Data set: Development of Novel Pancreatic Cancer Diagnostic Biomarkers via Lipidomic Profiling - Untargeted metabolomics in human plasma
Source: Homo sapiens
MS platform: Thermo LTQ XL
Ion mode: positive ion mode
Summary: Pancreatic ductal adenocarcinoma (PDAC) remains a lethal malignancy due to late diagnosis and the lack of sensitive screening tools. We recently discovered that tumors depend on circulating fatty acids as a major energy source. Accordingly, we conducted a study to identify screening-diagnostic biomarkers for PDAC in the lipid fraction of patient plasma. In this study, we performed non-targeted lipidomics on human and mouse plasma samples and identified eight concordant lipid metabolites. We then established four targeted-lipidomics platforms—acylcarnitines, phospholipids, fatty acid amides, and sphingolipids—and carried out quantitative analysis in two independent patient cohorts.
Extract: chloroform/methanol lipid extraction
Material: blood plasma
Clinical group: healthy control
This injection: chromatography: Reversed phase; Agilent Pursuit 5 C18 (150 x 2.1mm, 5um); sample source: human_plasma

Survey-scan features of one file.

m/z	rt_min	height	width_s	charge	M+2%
205.096	1.32	9.3e5	5	-	-
245.135	1.36	2.2e6	3	-	-
414.213	1.40	1.2e6	10	-	-
205.074	1.45	1.6e6	82	-	-
145.016	1.46	1.4e6	19	-	-
229.140	1.49	4.5e6	5	-	-
224.184	1.50	1.5e6	5	-	-
163.132	1.50	9.3e5	2	-	-
207.158	1.50	4.1e6	5	-	-
359.202	1.54	1.9e6	5	-	-
391.228	1.54	1.7e6	4	-	-
373.218	1.65	8.9e5	3	-	-
405.244	1.66	1.2e6	4	-	-
376.257	1.74	3.3e7	9	1	2
121.122	1.75	4.5e7	43	1	-
103.111	1.75	2.0e7	132	1	-
61.064	1.75	1.3e7	55	-	-
398.239	1.75	8.2e6	28	1	-
79.075	1.75	4.8e6	38	-	-
393.284	1.76	2.4e7	12	1	-
421.315	1.81	6.6e5	9	-	-
419.259	1.83	9.3e5	4	-	-
62.067	1.85	4.9e5	11	-	-
314.231	1.89	5.2e5	8	-	-
286.142	1.97	2.2e6	7	-	-
149.116	1.97	5.3e5	52	-	-
135.101	1.99	1.5e6	93	-	-
157.083	1.99	6.8e5	59	-	-
317.171	2.05	9.4e5	8	-	-
432.236	2.09	5.8e5	6	-	-
62.067	2.10	4.6e5	13	-	-
316.247	2.15	1.2e6	10	-	-
392.252	2.16	5.4e5	6	-	-
189.096	2.21	3.5e5	6	-	-
260.192	2.22	6.3e5	23	-	-
172.169	2.32	3.0e5	3	-	-
260.236	2.34	1.0e6	4	-	-
260.200	2.34	5.5e5	4	-	-
195.035	2.38	4.8e5	43	-	-
199.168	2.43	5.8e5	54	-	-
244.226	2.44	3.9e5	4	-	-
121.121	2.52	4.4e7	103	-	-
342.262	2.53	6.7e5	11	-	-
219.194	2.54	4.3e5	4	-	-
245.173	2.58	3.8e5	3	-	-
62.068	2.67	4.5e5	24	-	-
274.272	2.74	7.7e5	9	-	-
313.142	2.88	1.2e6	5	-	-
281.171	2.89	4.9e6	8	1	-
259.189	2.90	1.4e7	8	1	-
276.215	2.90	1.2e6	7	-	-
185.116	2.91	1.2e6	8	-	-
288.288	2.95	3.4e6	12	-	-
149.022	2.95	1.1e6	6	-	-
279.158	2.96	6.4e6	5	1	-
301.139	2.96	2.6e6	7	-	-
205.084	2.96	1.9e6	7	-	-
205.074	3.03	6.8e5	14	-	-
145.016	3.03	5.4e5	16	-	-
393.309	3.08	3.1e7	6	1	3
415.291	3.08	2.2e6	7	1	-
200.200	3.08	6.0e5	4	-	-
83.046	3.12	4.6e5	5	-	-
157.083	3.16	4.8e5	7	-	-
288.288	3.22	2.0e6	10	-	-
290.283	3.26	3.0e6	10	1	-
273.205	3.26	7.3e5	4	-	-
352.305	3.27	6.1e5	3	-	-
199.168	3.29	5.8e6	5	1	-
287.220	3.29	5.2e6	5	-	-
304.247	3.29	3.9e6	5	-	-
309.202	3.29	3.6e6	5	-	-
111.116	3.29	1.2e6	5	-	-
358.293	3.29	1.1e6	9	-	-
145.016	3.33	3.9e5	10	-	-
205.074	3.36	4.5e5	16	-	-
83.046	3.38	4.5e5	8	-	-
279.158	3.38	3.0e5	5	-	-
329.257	3.40	1.2e6	4	-	-
370.293	3.41	5.9e5	10	-	-
185.116	3.45	4.2e5	12	-	-
62.067	3.47	3.5e5	10	-	-
469.309	3.48	5.1e5	4	-	-
468.306	3.50	2.2e6	4	-	-
490.287	3.50	6.0e5	4	-	-
542.321	3.51	8.2e5	5	-	-
287.220	3.54	1.1e6	5	-	-
285.241	3.54	5.8e5	5	-	-
309.202	3.54	5.0e5	3	-	-
304.247	3.54	4.5e5	3	-	-
195.035	3.54	4.4e5	43	-	-
316.319	3.57	5.5e5	22	-	-
185.116	3.58	3.0e5	4	-	-
494.321	3.62	4.2e6	4	1	-
516.304	3.62	1.0e6	4	-	-
299.256	3.66	6.9e5	12	-	-
228.231	3.69	1.1e6	4	-	-
568.337	3.74	2.1e6	5	1	-
544.337	3.76	2.0e6	4	1	-
482.322	3.76	8.3e5	5	-	-
336.324	3.78	6.2e5	5	-	-
520.337	3.80	9.5e6	5	1	4
200.200	3.80	1.0e6	5	-	-
542.319	3.81	1.1e6	6	-	-
301.236	3.81	5.3e5	2	-	-
303.230	3.82	6.0e5	2	-	-
199.168	3.88	3.2e5	8	-	-
344.256	3.90	9.2e5	3	-	-
327.230	3.90	6.1e5	3	-	-
315.251	3.91	5.4e5	3	-	-
546.352	3.94	5.6e5	3	-	-
518.319	3.96	1.7e6	13	-	-
496.337	4.00	3.0e7	7	1	4
519.322	4.01	4.4e5	12	-	-
313.272	4.04	3.7e5	3	-	-
242.246	4.07	8.2e5	3	-	-
316.319	4.08	8.7e5	9	-	-
522.353	4.09	1.1e7	5	1	4
544.335	4.10	1.0e6	5	-	-
372.309	4.12	2.2e6	4	-	-
377.264	4.13	9.1e5	3	-	-
348.309	4.14	6.9e5	8	-	-
214.252	4.16	7.7e5	10	-	-
480.342	4.17	1.8e6	4	-	-
256.262	4.19	8.9e6	4	1	-
278.244	4.19	8.7e5	2	-	-
365.301	4.19	8.1e5	9	-	-
281.171	4.20	5.2e5	5	-	-
325.308	4.21	2.6e6	15	-	-
510.353	4.21	1.7e6	5	-	-
343.319	4.21	1.7e6	15	-	-
482.358	4.26	2.7e6	4	-	-
304.259	4.27	9.5e5	2	-	-
282.277	4.28	8.7e6	4	1	-
269.225	4.28	1.6e6	4	-	-
228.231	4.29	2.0e7	4	1	-
270.278	4.29	1.6e6	4	-	-
346.272	4.30	1.9e6	4	-	-
353.265	4.33	1.4e6	15	-	-
348.309	4.33	9.3e5	4	-	-
508.373	4.34	1.2e6	3	-	-
331.282	4.34	1.1e6	4	-	-
242.246	4.35	8.2e5	2	-	-
135.101	4.35	5.6e5	17	-	-
230.247	4.36	2.0e6	7	-	-
283.273	4.36	1.6e6	3	-	-
284.293	4.36	5.6e5	2	-	-
374.324	4.38	1.6e6	3	-	-
379.280	4.38	1.5e6	2	-	-
104.114	4.38	6.8e5	18	-	-
357.298	4.38	6.1e5	2	-	-
308.293	4.39	4.5e5	2	-	-
546.350	4.40	4.8e6	3	1	-
524.368	4.42	1.0e7	7	-	-
526.374	4.42	4.9e5	4	-	-
525.372	4.45	2.9e6	7	-	-
298.309	4.48	3.3e6	4	1	-
242.247	4.53	4.2e6	4	1	-
270.278	4.55	1.2e7	3	1	-
334.309	4.56	1.5e6	3	-	-
318.314	4.56	7.9e5	9	-	-
324.324	4.56	7.1e5	2	-	-
316.319	4.61	1.2e6	10	-	-
284.293	4.63	7.2e6	4	1	-
306.275	4.63	6.9e6	3	1	-
381.296	4.63	1.5e6	3	-	-
413.264	4.66	7.7e6	5	1	-
391.282	4.66	2.7e7	5	1	-
149.022	4.66	1.2e6	3	-	-
279.158	4.66	9.8e5	2	-	-
473.315	4.69	1.5e6	3	-	-
332.290	4.69	7.1e6	3	-	-
381.295	4.69	1.1e6	2	-	-
310.309	4.70	2.3e7	3	1	-
371.313	4.70	3.3e6	4	-	-
312.324	4.74	2.6e6	4	-	-
298.309	4.76	1.1e6	4	-	-
256.262	4.78	3.4e7	4	1	-
284.293	4.78	5.5e5	2	-	-
336.324	4.82	3.5e6	4	1	-
311.304	4.83	1.3e6	4	-	-
199.168	4.87	2.6e5	3	-	-
325.310	4.90	5.1e5	4	-	-
260.192	4.90	3.4e5	19	-	-
135.101	4.91	5.1e5	22	-	-
324.325	4.92	1.3e6	5	-	-
326.340	4.93	5.0e6	4	1	-
282.277	4.96	1.1e6	4	-	-
230.247	4.96	8.5e5	17	-	-
419.313	4.96	3.8e5	9	-	-
280.262	4.96	4.7e5	2	-	-
270.278	5.00	7.5e6	5	1	-
298.309	5.01	1.1e7	4	1	-
320.291	5.01	1.6e6	4	-	-
352.355	5.04	6.6e5	3	-	-
281.171	5.04	4.0e5	15	-	-
195.035	5.04	3.7e5	19	-	-
312.324	5.05	9.7e5	6	-	-
360.321	5.12	9.3e6	6	1	-
697.654	5.12	8.2e5	2	-	-
675.673	5.14	2.1e6	5	1	-
338.340	5.15	4.4e7	6	1	3
435.357	5.15	1.7e7	5	1	-
323.233	5.15	1.2e6	5	-	-
772.691	5.15	8.0e5	2	-	-
457.339	5.16	1.9e6	7	-	-
340.355	5.22	3.7e6	4	1	-
362.337	5.23	7.7e5	3	-	-
284.293	5.26	3.6e7	5	1	2
445.365	5.26	4.8e5	2	-	-
368.387	5.28	2.9e5	2	-	-
298.309	5.33	1.4e6	5	-	-
230.247	5.33	3.8e5	28	-	-
354.371	5.33	2.9e5	2	-	-
424.340	5.34	7.3e5	20	-	-
260.192	5.34	3.5e5	49	-	-
366.321	5.36	3.3e5	4	-	-
199.168	5.42	1.9e5	6	-	-
135.101	5.46	5.1e5	60	-	-
370.330	5.49	7.4e5	7	-	-
308.293	5.51	6.9e5	4	-	-
298.309	5.53	4.3e5	4	-	-
195.035	5.54	3.6e5	60	-	-
429.370	5.57	2.5e6	5	1	-
312.324	5.57	4.1e5	4	-	-
469.362	5.58	3.8e5	4	-	-
396.418	5.61	6.6e5	8	-	-
244.262	5.61	3.5e5	22	-	-
372.291	5.61	3.1e5	9	-	-
340.355	5.62	2.1e6	4	1	-
281.171	5.62	4.5e5	50	-	-
362.337	5.62	3.0e5	2	-	-
366.371	5.66	1.8e6	4	1	-
388.353	5.66	3.0e5	2	-	-
326.340	5.66	3.0e5	2	-	-
466.532	5.66	4.2e5	34	-	-
675.540	5.72	1.4e6	5	1	-
701.556	5.82	1.5e6	6	1	-
312.324	5.82	4.6e5	5	-	-
396.417	5.84	3.7e5	5	-	-
185.092	5.89	1.8e5	6	-	-
230.246	5.91	1.5e5	6	-	-
442.351	5.93	8.4e5	5	1	-
429.370	5.93	3.4e5	6	-	-
83.046	5.95	1.9e5	29	-	-
209.050	5.96	4.1e5	59	-	-
730.534	5.96	2.1e5	4	-	-
689.555	6.00	5.3e5	6	1	-
756.549	6.04	2.4e5	5	-	-
781.553	6.10	2.8e5	7	-	-
780.550	6.12	5.6e5	7	-	-
407.383	6.18	3.0e5	16	-	-
424.449	6.18	4.3e5	5	1	-
782.566	6.21	2.6e5	5	-	-
756.550	6.23	1.9e5	6	-	-
680.477	6.23	1.9e5	4	-	-
663.450	6.24	1.1e6	5	1	-
703.571	6.27	2.3e6	5	1	9
806.565	6.36	5.8e5	8	1	14
199.168	6.40	8.4e4	12	-	-
732.550	6.41	1.4e5	5	-	-
729.587	6.42	1.2e5	4	-	-
185.092	6.42	9.1e4	6	-	-
782.567	6.47	8.3e5	6	1	12
115.211	6.49	9.1e4	6	-	-
185.092	6.51	8.9e4	5	-	-
145.818	6.52	7.9e4	5	-	-
808.581	6.54	9.4e4	6	-	-
758.566	6.61	1.1e6	10	1	13
400.340	6.70	1.6e5	6	-	-
195.035	6.71	2.1e5	13	-	-
83.046	6.71	1.5e5	11	-	-
149.116	6.71	1.1e5	8	-	-
209.051	6.72	2.6e5	14	-	-
185.092	6.72	1.6e5	11	-	-
429.370	6.73	3.0e5	6	-	-
379.352	6.79	1.7e6	8	1	-
453.483	6.86	2.2e5	3	-	-
784.581	6.87	1.9e6	5	1	12
400.339	6.87	2.5e5	4	-	-
792.585	6.87	2.5e5	4	-	-
818.601	6.87	2.4e5	3	-	-
810.596	6.90	4.3e5	6	-	-
369.349	6.91	1.0e6	4	1	-
452.480	6.91	6.4e5	9	-	-
742.570	6.92	8.0e5	5	1	-
61.064	6.93	4.0e6	9	-	-
768.587	6.95	1.1e6	4	1	-
242.283	6.95	6.6e5	20	-	-
772.581	6.95	3.9e5	4	-	-
426.355	6.96	4.6e5	6	-	-
281.171	6.96	3.7e5	3	-	-
794.603	6.96	2.5e5	2	-	-
259.189	6.97	1.3e6	22	-	-
731.602	7.00	2.5e5	6	1	-
834.597	7.06	2.4e5	7	1	-
762.588	7.12	1.1e5	5	-	-
760.582	7.14	9.6e5	8	1	-
810.596	7.25	4.6e5	7	1	-
199.168	7.25	9.7e4	3	-	-
426.355	7.26	1.3e5	13	-	-
281.171	7.27	1.1e5	5	-	-
786.597	7.36	8.7e5	11	1	12
258.278	7.52	5.6e6	11	1	-
157.083	7.52	2.2e5	28	-	-
610.538	7.52	1.5e5	2	-	-
143.045	7.52	1.4e5	7	-	-
83.046	7.53	2.1e5	17	-	-
185.092	7.54	1.8e5	11	-	-
199.168	7.54	1.3e5	10	-	-
812.613	7.61	4.2e5	12	1	-
480.511	7.72	1.7e6	7	1	-
636.552	7.74	2.3e5	4	-	-
83.046	7.74	2.3e5	10	-	-
846.751	7.81	2.1e5	9	-	-
391.282	7.81	1.7e5	10	-	-
276.215	7.82	1.6e5	8	-	-
185.116	7.82	1.6e5	4	-	-
279.158	7.82	1.3e5	4	-	-
199.168	7.85	1.5e5	11	-	-
759.633	7.94	4.4e5	7	1	-
494.527	7.97	1.3e5	4	-	-
185.092	7.98	3.4e5	7	-	-
143.045	7.98	2.3e5	8	-	-
421.399	8.02	1.5e5	6	-	-
789.616	8.02	1.9e5	9	-	-
788.613	8.06	4.4e5	10	-	-
83.046	8.06	1.7e5	17	-	-
785.650	8.13	2.2e5	10	-	-
811.665	8.16	4.1e5	11	-	-
812.668	8.19	2.0e5	9	-	-
494.527	8.22	1.6e5	6	-	-
199.168	8.29	1.5e5	14	-	-
313.272	8.36	2.0e5	9	-	-
612.553	8.37	3.3e5	8	-	-
391.282	8.37	2.3e5	28	-	-
638.568	8.43	2.6e5	7	-	-
369.349	8.45	3.0e5	18	-	-
149.116	8.46	1.9e5	69	-	-
276.215	8.46	1.9e5	21	-	-
773.650	8.51	2.5e5	8	-	-
647.456	8.62	3.6e5	8	-	-
398.361	8.62	2.0e5	7	-	-
143.045	8.63	3.5e5	20	-	-
799.666	8.68	2.0e5	6	-	-
83.046	8.70	2.7e5	18	-	-
508.542	8.72	2.3e6	10	1	-
135.101	8.81	4.1e5	472	-	-
149.116	8.82	1.8e5	12	-	-
466.496	8.83	2.3e5	5	-	-
369.349	8.92	3.5e5	14	-	-
872.766	8.93	2.8e5	14	1	-
272.293	8.93	7.0e5	26	-	-
813.681	9.03	4.5e5	13	1	-
787.666	9.03	4.0e5	12	1	-
157.083	9.23	3.5e5	31	-	-
104.114	9.23	2.3e5	53	-	-
171.098	9.23	1.9e5	8	-	-
463.446	9.40	2.8e6	11	1	-
260.192	9.51	3.2e5	54	-	-
391.282	9.51	2.3e5	32	-	-
276.215	9.51	2.1e5	14	-	-
369.350	9.55	3.4e5	22	-	-
688.600	9.60	1.8e5	9	-	-
100.998	9.70	1.7e5	7	-	-
115.014	9.73	2.1e5	16	-	-
801.681	9.77	1.9e5	8	-	-
391.282	9.84	1.8e5	5	-	-
171.098	10.00	2.2e5	25	-	-
157.082	10.05	5.1e5	105	-	-
536.574	10.09	9.7e5	14	1	-
195.035	10.09	3.2e5	257	-	-
260.192	10.09	2.7e5	17	-	-
259.281	10.15	3.3e5	72	-	-
494.527	10.21	4.3e5	9	-	-
270.314	10.29	3.1e6	22	1	-
286.309	10.34	1.4e7	45	1	-
815.698	10.48	3.0e5	8	-	-
157.079	10.62	4.0e5	6	-	-
495.567	10.92	2.8e5	21	-	-
494.564	10.94	7.6e5	34	-	-
226.950	10.96	2.2e5	10	-	-
260.192	11.04	2.6e5	175	-	-
369.350	11.42	3.3e5	21	-	-
157.082	11.45	4.2e5	8	-	-
171.098	11.45	2.3e5	6	-	-
209.051	11.46	8.1e5	495	-	-
258.278	11.65	2.0e6	101	1	-
171.098	11.83	2.1e5	19	-	-
100.998	11.83	1.9e5	5	-	-
157.061	11.83	1.9e5	3	-	-
226.950	11.87	2.0e5	16	-	-
157.061	11.96	2.0e5	7	-	-
522.558	11.99	4.8e5	12	-	-
157.061	12.33	1.7e5	4	-	-
104.114	12.40	1.7e5	5	-	-
157.061	12.53	1.8e5	12	-	-
874.782	12.57	2.1e5	21	-	-
367.334	12.64	7.8e5	14	-	-
282.174	12.86	1.7e5	2	-	-
